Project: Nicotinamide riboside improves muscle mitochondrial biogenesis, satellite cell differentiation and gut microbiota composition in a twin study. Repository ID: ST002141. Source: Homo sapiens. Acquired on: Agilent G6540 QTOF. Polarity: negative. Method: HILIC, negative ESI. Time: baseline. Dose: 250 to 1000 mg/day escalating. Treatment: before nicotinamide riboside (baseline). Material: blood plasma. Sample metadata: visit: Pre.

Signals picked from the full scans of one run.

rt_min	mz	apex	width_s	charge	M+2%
6.01	370.993	1.3e3	9	-	-
6.02	529.001	1.2e3	12	-	-
6.02	460.999	1.1e3	4	-	-
6.02	360.994	1.0e3	10	-	-
6.03	446.992	1.0e3	27	-	-
6.04	465.000	1.4e3	13	-	-
6.04	554.996	1.2e3	24	-	-
6.04	829.003	1.1e3	37	-	-
6.04	661.001	1.0e3	28	-	-
6.05	532.997	1.3e3	62	-	-
6.05	420.999	1.2e3	35	-	-
6.05	334.993	1.2e3	23	-	-
6.05	597.001	1.1e3	17	-	-
6.05	683.002	1.1e3	29	-	-
6.05	681.001	1.1e3	9	-	-
6.05	312.992	1.0e3	50	-	-
6.05	662.998	1.0e3	26	-	-
6.05	572.996	1.0e3	23	-	-
6.06	649.002	1.3e3	10	-	-
6.06	446.998	1.2e3	7	-	-
6.06	672.991	1.1e3	7	-	-
6.06	418.997	1.1e3	5	-	-
6.06	389.000	1.1e3	6	-	-
6.07	378.998	1.2e3	10	-	-
6.07	548.994	1.1e3	11	-	-
6.07	669.004	1.1e3	63	-	-
6.07	765.003	1.1e3	21	-	-
6.07	621.007	1.1e3	6	-	-
6.07	576.998	1.0e3	37	-	-
6.07	524.991	1.0e3	20	-	-
6.08	308.997	1.5e3	21	-	-
6.08	386.990	1.3e3	28	-	-
6.08	368.988	1.3e3	11	-	-
6.08	458.994	1.1e3	10	-	-
6.08	526.994	1.1e3	52	-	-
6.08	404.994	1.1e3	37	-	-
6.08	348.994	1.0e3	20	-	-
6.09	374.991	1.6e3	92	-	-
6.09	218.989	1.2e3	18	-	-
6.09	637.002	1.2e3	21	-	-
6.10	356.991	1.2e3	4	-	-
6.10	488.995	1.2e3	30	-	-
6.10	394.988	1.2e3	15	-	-
6.11	530.997	1.0e3	13	-	-
6.12	518.999	1.3e3	5	-	-
6.12	423.001	1.2e3	9	-	-
6.12	506.990	1.1e3	17	-	-
6.13	480.987	1.1e3	6	-	-
6.13	645.000	1.1e3	10	-	-
6.14	430.993	1.3e3	9	-	-
6.14	566.997	1.2e3	20	-	-
6.14	342.990	1.2e3	4	-	-
6.14	218.991	1.2e3	8	-	-
6.15	472.998	1.3e3	6	-	-
6.15	384.994	1.2e3	8	-	-
6.16	614.999	1.2e3	46	-	-
6.17	406.993	1.2e3	51	-	-
6.18	449.002	1.2e3	7	-	-
6.18	288.997	1.1e3	8	-	-
6.19	548.993	1.1e3	6	-	-
6.19	588.993	1.1e3	8	-	-
6.20	604.999	1.1e3	15	-	-
6.20	438.999	1.0e3	10	-	-
6.21	664.999	1.4e3	36	-	-
6.22	560.998	1.2e3	37	-	-
6.23	464.995	1.0e3	25	-	-
6.24	248.996	1.0e3	4	-	-
6.25	170.990	1.6e3	10	-	-
6.25	316.994	1.3e3	12	-	-
6.25	484.996	1.3e3	87	-	-
6.25	444.988	1.2e3	15	-	-
6.25	436.992	1.2e3	7	-	-
6.25	292.989	1.2e3	21	-	-
6.25	666.997	1.1e3	27	-	-
6.25	589.002	1.1e3	18	-	-
6.26	358.995	1.5e3	29	-	-
6.26	230.988	1.4e3	20	-	-
6.26	520.996	1.3e3	69	-	-
6.26	256.988	1.3e3	19	-	-
6.26	332.997	1.2e3	63	-	-
6.26	322.994	1.2e3	28	-	-
6.26	514.995	1.1e3	7	-	-
6.26	286.991	1.1e3	23	-	-
6.26	553.001	1.1e3	6	-	-
6.26	681.003	1.1e3	15	-	-
6.26	524.992	1.1e3	10	-	-
6.26	462.993	1.1e3	46	-	-
6.26	568.993	1.1e3	6	-	-
6.26	498.996	1.1e3	42	-	-
6.26	285.991	1.1e3	2	-	-
6.26	732.999	1.1e3	35	-	-
6.27	352.994	1.4e3	4	-	-
6.27	382.996	1.4e3	78	-	-
6.27	281.036	1.3e3	4	-	-
6.27	336.990	1.3e3	24	-	-
6.27	127.051	1.2e3	2	-	-
6.27	522.994	1.2e3	25	-	-
6.27	490.993	1.2e3	24	-	-
6.27	412.993	1.2e3	34	-	-
6.27	372.998	1.2e3	9	-	-
6.27	180.989	1.1e3	34	-	-
6.27	438.993	1.1e3	21	-	-
6.27	392.989	1.1e3	29	-	-
6.27	494.993	1.1e3	15	-	-
6.27	671.000	1.1e3	22	-	-
6.27	291.001	1.1e3	4	-	-
6.27	506.999	1.0e3	5	-	-
6.27	370.997	1.0e3	15	-	-
6.27	572.991	1.0e3	9	-	-
6.28	338.996	1.6e3	31	-	-
6.28	350.995	1.5e3	10	-	-
6.28	566.997	1.3e3	51	-	-
6.28	500.994	1.3e3	51	-	-
6.28	486.995	1.2e3	13	-	-
6.28	466.996	1.2e3	32	-	-
6.28	546.998	1.2e3	68	-	-
6.28	502.994	1.2e3	40	-	-
6.28	306.995	1.2e3	7	-	-
6.28	354.994	1.2e3	24	-	-
6.28	402.994	1.2e3	18	-	-
6.28	284.998	1.0e3	10	-	-
6.28	642.994	1.0e3	8	-	-
6.28	581.002	1.0e3	18	-	-
6.28	716.997	1.0e3	16	-	-
6.29	368.989	1.7e3	22	-	-
6.29	416.996	1.3e3	63	-	-
6.29	550.999	1.2e3	35	-	-
6.29	602.996	1.2e3	57	-	-
6.29	366.996	1.2e3	42	-	-
6.29	510.997	1.2e3	50	-	-
6.29	460.997	1.1e3	7	-	-
6.29	298.993	1.0e3	13	-	-
6.29	240.990	1.0e3	20	-	-
6.30	428.993	1.4e3	30	-	-
6.30	434.996	1.3e3	16	-	-
6.30	587.000	1.2e3	55	-	-
6.30	299.921	1.2e3	6	-	-
6.30	426.993	1.1e3	21	-	-
6.30	722.998	1.1e3	48	-	-
6.30	228.992	1.0e3	31	-	-
6.30	601.000	1.0e3	30	-	-
6.30	763.001	1.0e3	46	-	-
6.30	448.996	1.0e3	20	-	-
6.31	356.991	1.6e3	11	-	-
6.31	458.993	1.4e3	10	-	-
6.31	422.997	1.4e3	18	-	-
6.31	470.995	1.3e3	40	-	-
6.31	512.997	1.3e3	17	-	-
6.31	318.988	1.2e3	20	-	-
6.31	703.004	1.1e3	34	-	-
6.31	364.990	1.1e3	3	-	-
6.31	258.999	1.1e3	23	-	-
6.31	719.005	1.0e3	35	-	-
6.31	315.039	1.0e3	6	-	-
6.31	648.998	1.0e3	13	-	-
6.32	268.987	1.5e3	39	-	-
6.32	584.998	1.3e3	21	-	-
6.32	540.991	1.3e3	17	-	-
6.32	378.997	1.3e3	11	-	-
6.32	444.998	1.2e3	3	-	-
6.32	456.993	1.2e3	32	-	-
6.32	699.000	1.1e3	56	-	-
6.32	542.991	1.0e3	11	-	-
6.33	515.001	1.2e3	8	-	-
6.33	436.998	1.1e3	6	-	-
6.34	308.998	1.5e3	11	-	-
6.34	629.000	1.2e3	65	-	-
6.34	432.998	1.2e3	20	-	-
6.34	506.996	1.1e3	10	-	-
6.35	432.990	1.4e3	5	-	-
6.35	556.995	1.2e3	54	-	-
6.35	508.994	1.2e3	20	-	-
6.35	236.981	1.1e3	9	-	-
6.35	274.991	1.0e3	16	-	-
6.36	440.994	1.5e3	15	-	-
6.38	131.046	1.3e3	2	-	-
6.39	713.998	1.1e3	13	-	-
6.40	468.992	1.3e3	24	-	-
6.40	531.000	1.2e3	18	-	-
6.40	352.993	1.1e3	10	-	-
6.40	642.996	1.0e3	14	-	-
6.40	454.995	1.0e3	6	-	-
6.41	396.993	1.6e3	34	-	-
6.41	686.999	1.3e3	74	1	-
6.41	1057.997	1.2e3	12	-	-
6.41	300.004	1.1e3	12	-	-
6.42	291.084	1.4e3	8	-	-
6.42	710.996	1.4e3	13	-	-
6.42	342.997	1.2e3	11	-	-
6.42	623.002	1.0e3	4	-	-
6.43	1033.991	1.5e3	72	-	-
6.43	350.992	1.5e3	43	-	-
6.43	1382.026	1.4e3	6	1	62
6.43	431.000	1.2e3	3	-	-
6.43	580.997	1.0e3	10	-	-
6.44	392.990	1.1e3	4	-	-
6.44	348.992	1.1e3	9	-	-
6.44	412.994	1.0e3	56	-	-
6.45	218.989	1.6e3	17	-	-
6.45	612.997	1.1e3	20	-	-
6.45	734.993	1.1e3	22	-	-
6.46	346.992	1.5e3	21	-	-
6.46	338.994	1.3e3	31	-	-
6.46	693.008	1.2e3	13	-	-
6.46	1057.001	1.2e3	11	-	-
6.46	436.992	1.1e3	9	-	-
6.46	402.988	1.0e3	6	-	-
6.47	232.933	1.0e3	25	-	-
6.47	188.983	1.0e3	24	-	-
6.48	711.989	1.5e3	17	-	-
6.48	584.992	1.1e3	9	-	-
6.48	378.996	1.0e3	10	-	-
6.49	450.994	1.5e3	45	-	-
6.49	302.990	1.3e3	36	-	-
6.49	446.993	1.2e3	18	-	-
6.49	322.996	1.1e3	6	-	-
6.49	414.996	1.1e3	6	-	-
6.49	300.993	1.1e3	10	-	-
6.49	733.004	1.0e3	6	-	-
6.50	400.994	1.3e3	64	-	-
6.50	434.989	1.3e3	17	-	-
6.50	548.998	1.2e3	43	-	-
6.51	356.993	1.6e3	40	-	-
6.51	294.985	1.6e3	23	-	-
6.51	174.088	1.4e3	2	-	-
6.51	654.997	1.1e3	24	-	-
6.52	442.993	1.1e3	39	-	-
6.52	530.994	1.0e3	13	-	-
6.53	418.989	1.2e3	10	-	-
6.54	715.001	1.2e3	56	-	-
6.54	534.999	1.1e3	9	-	-
6.55	649.003	1.1e3	4	-	-
6.55	561.001	1.0e3	20	-	-
6.56	324.991	1.3e3	6	-	-
6.56	528.996	1.1e3	19	-	-
6.56	506.992	1.1e3	24	-	-
6.57	404.994	1.2e3	31	-	-
6.57	306.994	1.2e3	11	-	-
6.57	765.009	1.1e3	10	-	-
6.57	772.998	1.0e3	28	-	-
6.58	488.994	1.2e3	17	-	-
6.58	674.997	1.1e3	24	-	-
6.58	440.997	1.1e3	6	-	-
6.58	677.001	1.0e3	42	-	-
6.58	394.990	1.0e3	17	-	-
6.59	294.987	1.4e3	13	-	-
6.59	434.995	1.4e3	6	-	-
6.59	647.003	1.0e3	21	-	-
6.60	514.993	1.1e3	8	-	-
6.60	508.997	1.0e3	11	-	-
6.61	252.991	1.4e3	23	-	-
6.61	494.995	1.2e3	18	-	-
6.61	354.989	1.1e3	5	-	-
6.61	468.996	1.1e3	18	-	-
6.61	274.995	1.1e3	9	-	-
6.62	262.991	1.2e3	18	-	-
6.62	619.004	1.1e3	19	-	-
6.63	526.997	1.2e3	56	-	-
6.63	398.996	1.2e3	26	-	-
6.63	538.996	1.1e3	18	-	-
6.63	552.993	1.1e3	11	-	-
6.63	454.995	1.1e3	19	-	-
6.63	444.991	1.0e3	12	-	-
6.64	536.999	1.5e3	64	-	-
6.64	334.993	1.4e3	33	-	-
6.64	502.992	1.2e3	35	-	-
6.64	322.996	1.1e3	13	-	-
6.64	542.992	1.1e3	11	-	-
6.64	436.990	1.0e3	9	-	-
6.65	500.996	1.2e3	12	-	-
6.65	392.988	1.1e3	16	-	-
6.65	604.999	1.1e3	21	-	-
6.65	402.992	1.0e3	25	-	-
6.65	299.918	1.0e3	5	-	-
6.66	226.995	1.1e3	4	-	-
6.67	476.991	1.3e3	6	-	-
6.67	506.999	1.2e3	10	-	-
6.67	574.997	1.2e3	12	-	-
6.67	584.997	1.1e3	42	-	-
6.67	474.993	1.1e3	52	-	-
6.67	256.986	1.1e3	18	-	-
6.68	296.996	1.1e3	52	-	-
6.68	595.000	1.1e3	31	-	-
6.68	498.998	1.1e3	30	-	-
6.68	702.999	1.0e3	18	-	-
6.68	426.980	1.0e3	5	-	-
6.69	396.989	1.3e3	9	-	-
6.69	544.993	1.1e3	25	-	-
6.70	691.003	1.3e3	23	-	-
6.70	563.000	1.3e3	31	-	-
6.70	593.015	1.3e3	4	-	-
6.70	486.998	1.1e3	24	-	-
6.70	262.995	1.0e3	9	-	-
6.70	615.004	1.0e3	15	-	-
6.71	450.992	1.2e3	44	-	-
6.71	488.997	1.1e3	4	-	-
6.71	724.994	1.1e3	28	-	-
6.71	464.994	1.1e3	12	-	-
6.71	680.998	1.0e3	20	-	-
6.72	300.992	1.3e3	7	-	-
6.72	378.993	1.1e3	7	-	-
6.72	406.990	1.1e3	25	-	-
6.73	440.994	1.4e3	14	-	-
6.73	719.005	1.1e3	5	-	-
6.74	508.995	1.3e3	23	-	-
6.74	352.989	1.2e3	4	-	-
6.74	372.999	1.2e3	46	-	-
6.74	682.993	1.1e3	12	-	-
6.74	535.001	1.1e3	9	-	-
6.74	544.998	1.1e3	4	-	-
6.74	368.993	1.1e3	5	-	-
6.75	318.988	1.7e3	43	-	-
6.75	554.998	1.4e3	25	-	-
6.75	368.989	1.2e3	21	-	-
6.75	408.990	1.2e3	6	-	-
6.76	336.992	1.4e3	7	-	-
6.76	366.991	1.3e3	13	-	-
6.76	448.995	1.0e3	12	-	-
6.77	488.991	1.0e3	2	-	-
6.77	578.999	1.0e3	41	-	-
6.78	426.986	1.4e3	20	-	-
6.78	622.995	1.1e3	18	-	-
6.78	576.998	1.0e3	10	-	-
6.79	467.002	1.1e3	6	-	-
6.79	424.978	1.1e3	7	-	-
6.79	447.000	1.1e3	13	-	-
6.80	352.996	1.2e3	24	-	-
6.80	434.991	1.2e3	8	-	-
6.80	514.997	1.2e3	53	-	-
6.80	370.997	1.1e3	34	-	-
6.80	378.998	1.1e3	8	-	-
6.81	440.999	1.3e3	7	-	-
6.81	408.995	1.2e3	4	-	-
6.81	350.996	1.2e3	6	-	-
6.81	488.997	1.2e3	4	-	-
6.82	677.003	1.1e3	10	-	-
6.82	430.999	1.1e3	10	-	-
6.83	516.996	1.2e3	45	-	-
6.83	392.992	1.0e3	4	-	-
6.83	651.002	1.0e3	24	-	-
6.83	226.994	1.0e3	10	-	-
6.84	384.995	1.4e3	23	-	-
6.84	623.000	1.1e3	4	-	-
6.85	333.000	1.2e3	5	-	-
6.85	490.992	1.1e3	23	-	-
6.85	637.000	1.1e3	93	-	-
6.85	532.996	1.1e3	9	-	-
6.85	284.996	1.1e3	20	-	-
6.85	348.994	1.1e3	20	-	-
6.85	306.996	1.0e3	13	-	-
6.85	454.991	1.0e3	6	-	-
6.86	424.988	1.4e3	14	-	-
6.86	452.997	1.2e3	2	-	-
6.87	188.983	1.0e3	15	-	-
6.88	504.998	1.2e3	69	-	-
6.88	408.989	1.2e3	4	-	-
6.88	771.003	1.1e3	18	-	-
6.88	338.994	1.0e3	6	-	-
6.88	542.996	1.0e3	37	-	-
6.89	405.000	1.3e3	22	-	-
6.89	456.993	1.2e3	22	-	-
6.89	458.993	1.2e3	34	-	-
6.89	466.987	1.1e3	7	-	-
6.89	646.997	1.1e3	26	-	-
6.89	722.997	1.0e3	19	-	-
6.90	406.994	1.3e3	28	-	-
6.90	465.001	1.1e3	7	-	-
6.94	518.999	1.2e3	23	-	-
6.94	550.995	1.1e3	39	-	-
6.94	532.024	1.1e3	4	-	-
6.94	192.991	1.0e3	36	-	-
6.94	549.001	1.0e3	7	-	-
6.95	482.996	1.3e3	23	-	-
6.95	390.994	1.3e3	5	-	-
6.95	470.995	1.1e3	22	-	-
6.95	302.991	1.1e3	12	-	-
6.95	334.990	1.0e3	11	-	-
6.96	331.114	1.4e3	3	-	-
6.96	438.997	1.3e3	46	-	-
6.96	506.999	1.1e3	11	-	-
6.96	531.000	1.1e3	30	-	-
6.97	259.001	1.0e3	19	-	-
6.98	394.987	1.4e3	29	-	-
6.98	432.998	1.3e3	8	-	-
6.99	466.997	1.1e3	7	-	-
6.99	556.993	1.0e3	19	-	-
7.00	420.995	1.2e3	50	-	-
7.00	452.995	1.2e3	12	-	-
7.00	366.986	1.2e3	3	-	-
7.00	324.989	1.2e3	11	-	-
7.00	564.997	1.1e3	46	-	-
7.01	320.997	1.2e3	20	-	-
7.01	468.997	1.0e3	10	-	-
7.01	552.992	1.0e3	15	-	-
7.02	464.997	1.2e3	58	-	-
7.02	500.993	1.1e3	27	-	-
7.02	596.999	1.1e3	45	-	-
7.03	510.998	1.2e3	37	-	-
7.03	306.995	1.1e3	14	-	-
7.04	346.995	1.5e3	12	-	-
